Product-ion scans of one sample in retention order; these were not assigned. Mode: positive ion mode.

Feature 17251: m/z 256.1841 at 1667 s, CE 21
194.009 <9%>
256.184 <100%>

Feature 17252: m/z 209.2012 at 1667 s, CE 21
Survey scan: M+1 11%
127.123 <1%>
149.023 <6%>
167.034 <1%>
209.201 <100%>

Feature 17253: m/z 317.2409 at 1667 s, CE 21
102.128 <100%>
144.006 <15%>
152.932 <16%>
227.887 <18%>
274.963 <17%>
279.937 <17%>
299.159 <16%>

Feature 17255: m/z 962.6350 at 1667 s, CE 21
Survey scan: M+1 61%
219.175 <5%>
443.171 <38%>
499.232 <8%>
555.294 <13%>
563.229 <7%>
591.223 <11%>
609.233 <40%>
665.292 <5%>
721.359 <5%>
962.635 <100%>

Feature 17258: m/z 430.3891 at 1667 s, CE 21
52.931 <5%>
60.081 <10%>
64.978 <6%>
158.964 <100%>
278.171 <6%>
392.748 <6%>
430.388 <13%>

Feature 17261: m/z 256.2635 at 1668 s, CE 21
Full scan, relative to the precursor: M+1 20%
194.009 <4%>
256.263 <100%>

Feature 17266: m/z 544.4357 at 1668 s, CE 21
86.988 <69%>
121.905 <67%>
131.048 <63%>
154.860 <60%>
227.082 <100%>
286.306 <71%>
313.057 <67%>

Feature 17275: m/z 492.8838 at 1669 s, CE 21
102.128 <100%>
103.131 <5%>

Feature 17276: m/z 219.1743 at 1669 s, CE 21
78.076 <2%>
115.061 <2%>
121.939 <2%>
160.970 <2%>
176.202 <2%>
177.091 <3%>
199.074 <3%>
219.174 <100%>

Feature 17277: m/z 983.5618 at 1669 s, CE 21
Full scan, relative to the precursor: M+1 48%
188.188 <3%>
524.468 <3%>
628.446 <3%>
983.565 <100%>

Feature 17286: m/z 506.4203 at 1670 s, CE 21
88.112 <100%>
88.972 <43%>
92.122 <40%>
105.064 <37%>
107.037 <40%>
192.114 <40%>
202.182 <37%>
256.964 <45%>
256.998 <37%>

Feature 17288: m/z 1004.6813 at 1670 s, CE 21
255.882 <8%>
263.422 <10%>
533.664 <9%>
1004.682 <100%>

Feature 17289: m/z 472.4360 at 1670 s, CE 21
62.024 <78%>
70.023 <87%>
80.948 <100%>
192.919 <90%>

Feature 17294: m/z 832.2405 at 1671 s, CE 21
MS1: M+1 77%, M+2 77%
149.045 <6%>
221.085 <7%>
239.095 <10%>
281.051 <7%>
299.063 <12%>
355.070 <42%>
355.094 <7%>
359.028 <11%>
415.035 <7%>
832.240 <100%>

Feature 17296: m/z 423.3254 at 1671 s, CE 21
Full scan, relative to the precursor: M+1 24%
78.990 <2%>
84.919 <2%>
95.134 <2%>
133.944 <2%>
156.836 <2%>
197.812 <3%>
400.321 <2%>
423.325 <100%>

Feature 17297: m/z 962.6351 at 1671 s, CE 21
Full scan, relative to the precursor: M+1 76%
104.017 <17%>
203.085 <100%>
245.913 <22%>
261.018 <18%>
336.668 <20%>
444.176 <30%>
532.757 <20%>
592.221 <22%>
611.239 <30%>
756.140 <20%>

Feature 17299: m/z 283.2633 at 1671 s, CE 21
71.065 <13%>
76.054 <11%>
89.060 <21%>
133.086 <15%>
241.281 <13%>
283.263 <100%>

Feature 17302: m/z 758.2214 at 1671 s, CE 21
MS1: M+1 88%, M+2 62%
149.045 <8%>
221.085 <8%>
281.051 <16%>
299.061 <28%>
355.071 <15%>
359.028 <11%>
415.037 <15%>
429.088 <11%>
503.107 <8%>
758.222 <100%>

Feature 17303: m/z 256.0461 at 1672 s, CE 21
194.009 <65%>
256.046 <100%>

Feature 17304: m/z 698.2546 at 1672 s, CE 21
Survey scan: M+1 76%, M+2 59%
83.086 <18%>
203.085 <100%>
221.085 <23%>
225.043 <28%>
239.095 <28%>
255.205 <17%>
295.104 <19%>
369.122 <34%>
440.337 <21%>
698.256 <68%>

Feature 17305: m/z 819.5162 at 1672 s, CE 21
132.910 <53%>
145.847 <59%>
184.164 <50%>
202.089 <100%>
213.013 <53%>
299.210 <58%>
305.096 <52%>

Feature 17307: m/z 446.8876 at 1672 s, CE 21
56.066 <82%>
77.023 <81%>
96.901 <86%>
105.884 <100%>
105.890 <83%>
120.004 <88%>
142.073 <82%>
149.023 <95%>
174.938 <94%>
204.173 <78%>

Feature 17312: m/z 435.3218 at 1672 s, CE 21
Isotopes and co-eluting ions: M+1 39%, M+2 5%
71.907 <78%>
110.276 <57%>
396.142 <65%>
435.326 <100%>

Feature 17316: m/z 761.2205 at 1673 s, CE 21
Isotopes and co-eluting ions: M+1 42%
80.948 <8%>
150.828 <8%>
158.964 <10%>
184.073 <85%>
236.294 <8%>
408.385 <8%>
761.220 <100%>

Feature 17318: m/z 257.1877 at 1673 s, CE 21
90.050 <3%>
93.976 <3%>
129.042 <3%>
142.049 <3%>
159.196 <3%>
195.012 <4%>
257.188 <100%>

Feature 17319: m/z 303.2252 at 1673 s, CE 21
60.916 <15%>
67.013 <14%>
102.128 <100%>
181.214 <17%>
197.961 <14%>
203.085 <64%>
210.975 <13%>

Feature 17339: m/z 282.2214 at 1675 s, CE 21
67.958 <7%>
90.977 <10%>
129.063 <7%>
181.209 <7%>
188.871 <8%>
282.222 <100%>

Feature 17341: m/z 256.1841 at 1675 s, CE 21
194.009 <10%>
256.184 <100%>

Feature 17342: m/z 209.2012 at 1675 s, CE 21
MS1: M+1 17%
130.830 <1%>
149.023 <4%>
167.034 <1%>
203.086 <4%>
206.180 <1%>
209.201 <100%>

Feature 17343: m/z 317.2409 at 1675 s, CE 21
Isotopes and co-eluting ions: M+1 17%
102.128 <100%>
120.003 <25%>
132.046 <19%>
172.789 <19%>
202.066 <28%>
202.182 <18%>
279.112 <22%>

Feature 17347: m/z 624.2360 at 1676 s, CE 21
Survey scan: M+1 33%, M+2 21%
89.118 <31%>
97.984 <28%>
156.164 <35%>
196.790 <30%>
202.089 <56%>
283.703 <29%>
295.103 <60%>
300.028 <33%>
558.802 <34%>
624.238 <100%>

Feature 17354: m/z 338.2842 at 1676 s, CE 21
58.011 <4%>
138.974 <3%>
203.085 <17%>
226.104 <3%>
256.263 <28%>
270.742 <4%>
303.304 <7%>
321.315 <5%>
338.285 <100%>

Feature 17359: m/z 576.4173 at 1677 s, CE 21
74.876 <86%>
88.112 <100%>
102.128 <76%>
136.173 <79%>
167.166 <64%>
188.053 <68%>
265.747 <73%>
446.852 <70%>
568.194 <86%>

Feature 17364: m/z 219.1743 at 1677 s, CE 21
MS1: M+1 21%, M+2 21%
65.005 <3%>
69.922 <3%>
183.804 <3%>
203.086 <16%>
219.174 <100%>

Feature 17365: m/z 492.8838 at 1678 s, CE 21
85.101 <4%>
102.128 <100%>
103.131 <6%>

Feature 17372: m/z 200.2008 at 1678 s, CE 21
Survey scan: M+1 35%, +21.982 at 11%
140.143 <32%>
200.201 <100%>

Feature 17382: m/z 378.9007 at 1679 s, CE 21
95.109 <76%>
103.892 <81%>
103.900 <100%>
129.117 <76%>
156.155 <76%>
156.200 <82%>
308.061 <91%>

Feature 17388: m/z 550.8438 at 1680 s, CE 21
80.948 <100%>
126.069 <61%>
140.834 <52%>
550.843 <80%>

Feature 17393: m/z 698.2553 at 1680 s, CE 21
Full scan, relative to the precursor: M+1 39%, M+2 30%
148.016 <26%>
221.085 <80%>
239.094 <66%>
295.105 <29%>
360.776 <27%>
369.121 <32%>
575.456 <28%>
632.163 <29%>
698.255 <100%>

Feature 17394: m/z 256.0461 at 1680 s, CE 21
194.009 <72%>
256.046 <100%>

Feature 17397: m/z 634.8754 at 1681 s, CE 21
131.154 <96%>
137.989 <83%>
210.986 <90%>
249.256 <88%>
276.078 <81%>
286.301 <88%>
300.203 <100%>

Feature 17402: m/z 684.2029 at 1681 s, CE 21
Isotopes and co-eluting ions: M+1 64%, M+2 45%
73.047 <5%>
221.085 <9%>
239.095 <5%>
281.051 <4%>
299.063 <4%>
341.018 <19%>
355.070 <25%>
359.029 <31%>
429.089 <33%>
684.202 <100%>

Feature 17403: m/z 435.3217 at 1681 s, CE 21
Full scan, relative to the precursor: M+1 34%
80.933 <70%>
87.049 <73%>
98.984 <100%>
162.181 <78%>
303.760 <83%>
377.982 <92%>
392.761 <85%>
404.484 <78%>
435.322 <85%>

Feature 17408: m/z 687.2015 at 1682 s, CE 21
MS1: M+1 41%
82.110 <18%>
400.171 <19%>
509.751 <20%>
541.510 <24%>
687.200 <100%>

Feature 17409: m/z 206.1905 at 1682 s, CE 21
110.989 <14%>
116.053 <21%>
206.190 <100%>

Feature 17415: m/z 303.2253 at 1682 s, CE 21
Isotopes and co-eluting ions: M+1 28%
83.038 <14%>
102.128 <63%>
202.078 <100%>
203.086 <17%>

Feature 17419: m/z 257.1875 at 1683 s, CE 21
76.948 <6%>
195.012 <7%>
196.005 <8%>
202.078 <30%>
203.082 <7%>
210.907 <5%>
257.187 <100%>

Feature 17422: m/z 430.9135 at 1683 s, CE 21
58.016 <9%>
69.014 <9%>
98.984 <10%>
113.945 <9%>
158.964 <100%>
202.078 <52%>
225.071 <12%>
226.021 <10%>
252.915 <9%>
349.849 <9%>

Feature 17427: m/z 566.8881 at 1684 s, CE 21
158.965 <21%>
180.835 <15%>
202.078 <100%>
203.083 <19%>
291.280 <17%>
298.927 <18%>
342.735 <18%>

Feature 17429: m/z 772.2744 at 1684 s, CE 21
102.032 <14%>
128.894 <15%>
202.078 <100%>
245.279 <15%>
340.208 <14%>
369.118 <15%>
618.360 <14%>
681.102 <15%>
681.573 <13%>
772.277 <29%>

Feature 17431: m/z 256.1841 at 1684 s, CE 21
194.009 <13%>
202.078 <4%>
256.184 <100%>

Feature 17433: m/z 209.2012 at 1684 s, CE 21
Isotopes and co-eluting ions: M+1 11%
58.976 <1%>
149.023 <4%>
193.163 <1%>
202.078 <5%>
209.201 <100%>

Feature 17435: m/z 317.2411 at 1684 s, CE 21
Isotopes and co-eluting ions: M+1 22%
57.010 <18%>
102.128 <61%>
202.078 <100%>
233.953 <19%>

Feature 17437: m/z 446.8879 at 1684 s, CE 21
73.951 <16%>
89.044 <16%>
149.023 <24%>
165.101 <17%>
183.944 <15%>
186.020 <15%>
201.044 <16%>
202.078 <100%>
323.216 <20%>
427.303 <18%>

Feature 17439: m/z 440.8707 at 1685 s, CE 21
158.130 <14%>
202.078 <100%>
302.886 <17%>
440.872 <14%>

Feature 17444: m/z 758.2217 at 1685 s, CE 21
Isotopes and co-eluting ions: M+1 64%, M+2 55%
149.045 <12%>
281.051 <17%>
299.062 <26%>
341.018 <8%>
355.070 <18%>
359.029 <17%>
415.038 <14%>
429.088 <16%>
503.108 <10%>
758.222 <100%>

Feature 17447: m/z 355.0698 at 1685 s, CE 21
71.103 <13%>
73.047 <27%>
82.003 <11%>
126.027 <13%>
146.865 <13%>
162.004 <11%>
203.085 <74%>
228.807 <11%>
264.808 <11%>
355.070 <100%>

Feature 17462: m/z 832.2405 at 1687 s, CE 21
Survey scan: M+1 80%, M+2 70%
149.045 <7%>
203.085 <37%>
221.085 <10%>
239.096 <8%>
281.051 <7%>
299.061 <15%>
341.020 <8%>
355.070 <56%>
429.091 <11%>
832.239 <100%>

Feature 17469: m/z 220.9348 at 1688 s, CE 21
90.977 <100%>
128.171 <25%>

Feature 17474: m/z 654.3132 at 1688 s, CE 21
76.030 <99%>
110.844 <93%>
153.102 <91%>
171.867 <96%>
235.048 <92%>
263.752 <95%>
428.724 <95%>
467.053 <88%>
514.063 <100%>
618.266 <87%>

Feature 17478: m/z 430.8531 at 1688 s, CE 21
56.987 <15%>
158.964 <100%>
430.852 <32%>

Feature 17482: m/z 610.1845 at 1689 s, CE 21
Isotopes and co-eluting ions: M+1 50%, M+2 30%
192.181 <9%>
202.089 <15%>
221.085 <16%>
281.052 <10%>
299.062 <16%>
329.906 <9%>
355.070 <77%>
568.965 <8%>
610.184 <100%>

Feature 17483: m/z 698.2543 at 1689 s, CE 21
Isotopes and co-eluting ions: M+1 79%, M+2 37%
203.085 <80%>
221.086 <35%>
225.042 <17%>
239.094 <36%>
295.102 <27%>
299.062 <20%>
369.123 <34%>
478.533 <15%>
546.002 <17%>
698.254 <100%>

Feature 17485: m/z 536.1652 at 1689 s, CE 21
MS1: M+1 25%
113.144 <25%>
151.054 <24%>
170.016 <29%>
225.233 <24%>
230.840 <28%>
281.052 <27%>
296.367 <28%>
299.061 <29%>
494.078 <30%>
536.167 <100%>

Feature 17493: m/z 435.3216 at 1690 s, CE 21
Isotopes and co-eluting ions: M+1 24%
63.883 <95%>
144.113 <100%>
162.840 <98%>
171.069 <87%>
272.934 <96%>
309.789 <84%>

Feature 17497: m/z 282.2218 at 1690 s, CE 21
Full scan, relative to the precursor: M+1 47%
94.942 <16%>
137.144 <17%>
203.086 <90%>
218.806 <14%>
243.827 <14%>
282.221 <100%>

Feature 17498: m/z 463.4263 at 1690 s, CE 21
74.096 <100%>
180.956 <29%>
193.232 <31%>
338.342 <64%>
424.311 <31%>

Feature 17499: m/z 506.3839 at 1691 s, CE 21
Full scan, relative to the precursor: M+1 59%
55.913 <77%>
196.246 <84%>
199.127 <66%>
202.001 <70%>
271.734 <100%>
314.152 <77%>
392.178 <79%>
427.422 <72%>
478.549 <83%>

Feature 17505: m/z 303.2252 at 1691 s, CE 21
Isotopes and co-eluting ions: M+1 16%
94.000 <42%>
102.128 <100%>
121.967 <35%>
125.907 <39%>
127.870 <31%>
139.991 <29%>
285.315 <39%>

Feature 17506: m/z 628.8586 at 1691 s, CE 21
84.074 <52%>
100.118 <49%>
158.964 <100%>
349.205 <45%>
496.513 <65%>

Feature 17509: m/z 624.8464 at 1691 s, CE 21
126.888 <18%>
192.787 <18%>
203.085 <100%>
221.085 <23%>
239.094 <18%>
424.131 <17%>

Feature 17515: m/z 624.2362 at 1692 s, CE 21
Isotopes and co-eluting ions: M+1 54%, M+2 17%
75.902 <46%>
84.976 <42%>
179.158 <44%>
221.085 <70%>
239.095 <55%>
276.970 <41%>
293.205 <47%>
295.104 <100%>
353.990 <44%>
624.235 <100%>

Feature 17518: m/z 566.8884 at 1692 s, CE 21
118.916 <83%>
254.943 <73%>
317.998 <78%>
354.022 <77%>
430.183 <100%>

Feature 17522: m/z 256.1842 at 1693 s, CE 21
65.931 <1%>
72.037 <1%>
194.009 <14%>
195.013 <1%>
201.816 <1%>
256.184 <100%>

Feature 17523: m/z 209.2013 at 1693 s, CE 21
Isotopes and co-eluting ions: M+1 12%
131.049 <2%>
149.023 <2%>
209.201 <100%>

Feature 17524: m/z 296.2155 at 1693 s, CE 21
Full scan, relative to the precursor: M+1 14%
68.034 <4%>
90.977 <7%>
111.066 <4%>
125.107 <23%>
162.857 <6%>
203.085 <25%>
207.186 <52%>
296.216 <100%>

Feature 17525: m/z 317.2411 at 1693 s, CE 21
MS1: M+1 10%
53.913 <18%>
64.980 <19%>
72.078 <23%>
77.960 <19%>
102.128 <100%>
203.085 <94%>
308.015 <20%>

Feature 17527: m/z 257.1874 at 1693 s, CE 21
59.891 <11%>
76.093 <11%>
88.111 <12%>
101.061 <11%>
102.981 <10%>
195.013 <17%>
203.085 <54%>
245.855 <11%>
257.188 <100%>

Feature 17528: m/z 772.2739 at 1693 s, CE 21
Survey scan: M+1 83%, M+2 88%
83.867 <51%>
108.830 <59%>
180.307 <56%>
202.089 <100%>
448.969 <55%>

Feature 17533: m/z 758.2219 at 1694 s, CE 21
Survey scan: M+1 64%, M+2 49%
149.045 <10%>
281.051 <17%>
299.062 <26%>
341.018 <9%>
355.071 <14%>
359.028 <16%>
415.036 <14%>
429.088 <12%>
503.105 <14%>
758.221 <100%>

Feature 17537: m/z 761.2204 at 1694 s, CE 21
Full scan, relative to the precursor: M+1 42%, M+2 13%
159.125 <9%>
184.073 <41%>
190.841 <9%>
299.062 <12%>
300.062 <11%>
425.710 <10%>
603.015 <8%>
616.370 <9%>
621.173 <8%>
761.220 <100%>

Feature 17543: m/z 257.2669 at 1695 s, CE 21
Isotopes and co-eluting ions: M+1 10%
62.884 <4%>
195.013 <7%>
203.066 <4%>
257.267 <100%>

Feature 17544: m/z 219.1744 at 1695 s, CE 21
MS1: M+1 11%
48.996 <6%>
49.068 <5%>
93.120 <6%>
188.959 <5%>
219.174 <100%>

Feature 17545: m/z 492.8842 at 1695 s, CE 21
64.977 <5%>
85.101 <4%>
102.128 <100%>
103.131 <5%>
158.964 <13%>
202.078 <24%>
356.909 <5%>
492.882 <8%>

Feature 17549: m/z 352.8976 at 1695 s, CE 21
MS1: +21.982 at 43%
72.034 <13%>
80.948 <27%>
135.890 <13%>
188.952 <15%>
202.078 <100%>
203.085 <17%>
220.045 <15%>
237.239 <14%>
297.363 <13%>

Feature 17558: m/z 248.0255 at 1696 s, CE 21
57.058 <12%>
174.973 <16%>
202.078 <70%>
203.086 <14%>
248.025 <100%>

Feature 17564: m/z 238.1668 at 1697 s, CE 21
74.064 <7%>
131.086 <19%>
132.089 <20%>
135.106 <7%>
202.078 <38%>
203.085 <7%>
238.167 <100%>

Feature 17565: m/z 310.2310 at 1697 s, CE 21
69.037 <14%>
125.107 <21%>
202.078 <83%>
203.083 <18%>
207.185 <38%>
262.893 <14%>
310.231 <100%>

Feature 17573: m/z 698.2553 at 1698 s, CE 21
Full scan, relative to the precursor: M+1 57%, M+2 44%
221.085 <25%>
225.043 <28%>
226.031 <16%>
239.095 <36%>
295.104 <21%>
299.060 <20%>
359.844 <16%>
369.122 <27%>
589.738 <15%>
698.256 <100%>

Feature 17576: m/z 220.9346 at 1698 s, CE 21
90.977 <100%>
113.140 <32%>

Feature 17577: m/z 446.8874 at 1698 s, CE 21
92.025 <95%>
149.023 <100%>
290.684 <73%>

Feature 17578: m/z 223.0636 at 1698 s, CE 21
126.041 <14%>
149.024 <25%>
167.125 <14%>
223.064 <100%>

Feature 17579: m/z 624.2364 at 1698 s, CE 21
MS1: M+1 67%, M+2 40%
203.086 <100%>
225.894 <14%>
331.260 <13%>
412.186 <14%>
420.995 <15%>
487.188 <15%>

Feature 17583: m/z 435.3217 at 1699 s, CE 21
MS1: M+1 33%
63.893 <81%>
92.005 <92%>
115.953 <78%>
170.992 <100%>
272.881 <80%>
284.917 <89%>
383.074 <82%>
393.768 <77%>

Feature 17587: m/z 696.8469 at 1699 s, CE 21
262.114 <96%>
264.819 <100%>
295.268 <89%>
297.286 <95%>
468.463 <91%>
474.732 <95%>
563.191 <92%>
640.470 <98%>

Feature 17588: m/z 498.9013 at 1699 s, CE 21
104.014 <80%>
202.921 <100%>
259.047 <87%>
278.830 <96%>
346.201 <96%>

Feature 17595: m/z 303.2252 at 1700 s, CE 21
59.649 <37%>
65.449 <45%>
68.443 <39%>
85.398 <39%>
102.128 <100%>
115.335 <37%>
121.639 <35%>
122.583 <39%>

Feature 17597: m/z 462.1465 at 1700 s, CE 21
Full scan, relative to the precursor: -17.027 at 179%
50.036 <91%>
56.899 <86%>
210.858 <95%>
293.180 <100%>

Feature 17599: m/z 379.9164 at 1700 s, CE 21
75.106 <100%>
258.295 <93%>
310.974 <86%>
364.795 <99%>

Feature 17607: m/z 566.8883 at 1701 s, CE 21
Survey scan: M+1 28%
201.973 <17%>
203.085 <100%>
288.889 <18%>
324.255 <19%>
541.087 <21%>

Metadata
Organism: Homo sapiens; human cytomegalovirus
Mass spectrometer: Thermo Orbitrap Exploris 240
Time: 72 hours post infection
Material: cultured primary fibroblast cells
Treatment: HCMV infection with vehicle (water)
Method: positive mode, reversed phase C18
Strain: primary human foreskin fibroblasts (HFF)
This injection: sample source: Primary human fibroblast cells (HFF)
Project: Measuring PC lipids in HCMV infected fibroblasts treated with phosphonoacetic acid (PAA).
